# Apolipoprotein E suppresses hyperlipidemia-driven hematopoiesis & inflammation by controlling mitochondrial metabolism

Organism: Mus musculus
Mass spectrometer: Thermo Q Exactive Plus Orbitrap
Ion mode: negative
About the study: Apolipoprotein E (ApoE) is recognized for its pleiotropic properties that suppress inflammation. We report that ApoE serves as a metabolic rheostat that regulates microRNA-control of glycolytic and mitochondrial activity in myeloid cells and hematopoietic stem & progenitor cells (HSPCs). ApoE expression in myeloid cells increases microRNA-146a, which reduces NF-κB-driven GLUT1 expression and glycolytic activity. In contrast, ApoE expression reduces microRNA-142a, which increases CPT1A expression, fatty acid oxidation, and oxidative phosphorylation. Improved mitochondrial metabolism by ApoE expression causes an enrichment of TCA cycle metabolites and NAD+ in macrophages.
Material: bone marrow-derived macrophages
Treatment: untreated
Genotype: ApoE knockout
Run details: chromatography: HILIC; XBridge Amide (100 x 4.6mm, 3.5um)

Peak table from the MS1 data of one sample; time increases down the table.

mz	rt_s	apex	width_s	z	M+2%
134.8652	205	7.3e5	7	-	-
248.8027	205	6.4e5	5	-	-
312.7315	205	6.0e5	5	-	-
167.8369	205	5.1e5	7	-	-
314.7293	205	4.9e5	5	-	-
157.8723	205	4.7e5	8	-	-
169.8342	205	4.5e5	7	-	-
249.1170	205	3.7e5	33	-	-
235.1706	205	3.7e5	8	-	-
310.7335	205	3.2e5	8	-	-
378.1680	205	3.0e5	8	-	-
297.1115	205	2.8e5	10	-	-
281.1372	205	2.8e5	7	-	-
313.2752	205	2.3e5	17	-	-
330.1925	205	1.8e5	8	-	-
247.1380	205	1.7e5	7	-	-
92.9281	205	1.5e5	31	-	-
319.2283	205	1.5e5	25	-	-
110.8991	205	1.2e5	22	-	-
357.2652	205	1.1e5	22	-	-
333.2205	205	1.1e5	8	-	-
343.2284	205	1.0e5	10	-	-
150.9026	205	9.8e4	7	-	-
113.0609	205	9.1e4	17	-	-
431.3017	205	8.4e4	8	-	-
338.7412	207	9.8e5	8	-	-
404.6675	207	9.5e5	8	-	-
297.1476	207	9.4e5	7	-	-
271.1917	207	9.4e5	17	1	-
281.1738	207	8.7e5	8	-	-
147.9467	207	7.7e5	26	-	-
402.6696	207	6.4e5	8	-	-
406.6653	207	6.2e5	8	-	-
221.1219	207	4.6e5	12	-	-
367.2343	207	4.3e5	7	-	-
149.9449	207	4.3e5	23	-	-
203.8691	207	3.8e5	15	-	-
295.2281	207	3.6e5	15	-	-
205.8673	207	3.3e5	13	-	-
172.9581	207	3.3e5	213	-	-
233.1549	207	3.2e5	15	-	-
223.1705	207	2.9e5	15	-	-
365.2006	207	2.8e5	10	-	-
319.1556	207	2.7e5	8	-	-
340.7392	207	2.7e5	7	-	-
305.1892	207	2.7e5	13	-	-
427.6745	207	2.5e5	7	-	-
446.0736	207	2.1e5	7	-	-
319.7300	207	2.1e5	8	-	-
323.2223	207	2.0e5	23	-	-
267.1390	207	1.9e5	8	-	-
328.2312	207	1.8e5	7	-	-
355.2496	207	1.7e5	22	-	-
317.2126	207	1.5e5	13	-	-
153.0229	207	1.3e5	12	-	-
94.9251	207	1.0e5	23	-	-
127.0402	207	8.9e4	15	-	-
143.0213	207	8.2e4	26	-	-
247.8099	208	6.2e5	8	-	-
371.0601	208	4.9e5	8	-	-
249.8082	208	2.8e5	8	-	-
351.2154	208	2.1e5	8	-	-
367.1898	208	2.0e5	8	-	-
99.0451	208	9.2e4	18	-	-
102.0197	208	8.9e4	23	-	-
251.0596	208	8.5e4	10	-	-
409.6689	210	7.7e5	7	-	-
496.6030	210	5.9e5	7	-	-
494.6047	210	4.9e5	7	-	-
443.6442	210	4.8e5	7	-	-
249.0324	210	4.7e5	8	-	-
158.0096	210	1.3e5	13	-	-
103.9567	210	1.2e5	17	-	-
281.2124	210	1.0e5	12	-	-
226.8015	212	1.1e6	13	-	-
263.1314	212	1.0e6	16	1	-
308.7670	212	5.0e5	8	-	-
571.1673	212	4.6e5	7	-	-
196.0110	212	4.3e5	8	-	-
309.2076	212	4.0e5	10	-	-
315.1605	212	3.1e5	16	-	-
287.1058	212	3.0e5	8	-	-
309.1920	212	2.9e5	8	-	-
228.7988	212	2.6e5	13	-	-
283.1318	212	2.4e5	7	-	-
327.2182	212	2.3e5	23	-	-
256.1556	212	2.1e5	8	-	-
351.7084	212	1.9e5	7	-	-
281.1433	212	1.7e5	13	-	-
158.0460	212	1.5e5	12	-	-
191.0846	212	1.4e5	7	-	-
293.2124	212	1.2e5	15	-	-
193.0542	212	1.1e5	8	-	-
219.0877	212	1.0e5	20	-	-
62.0214	212	8.4e4	18	-	-
235.9738	212	6.5e4	8	-	-
285.2437	213	9.9e5	10	1	-
253.1237	213	7.3e5	7	-	-
235.1015	213	3.6e5	12	-	-
267.1213	213	3.0e5	7	-	-
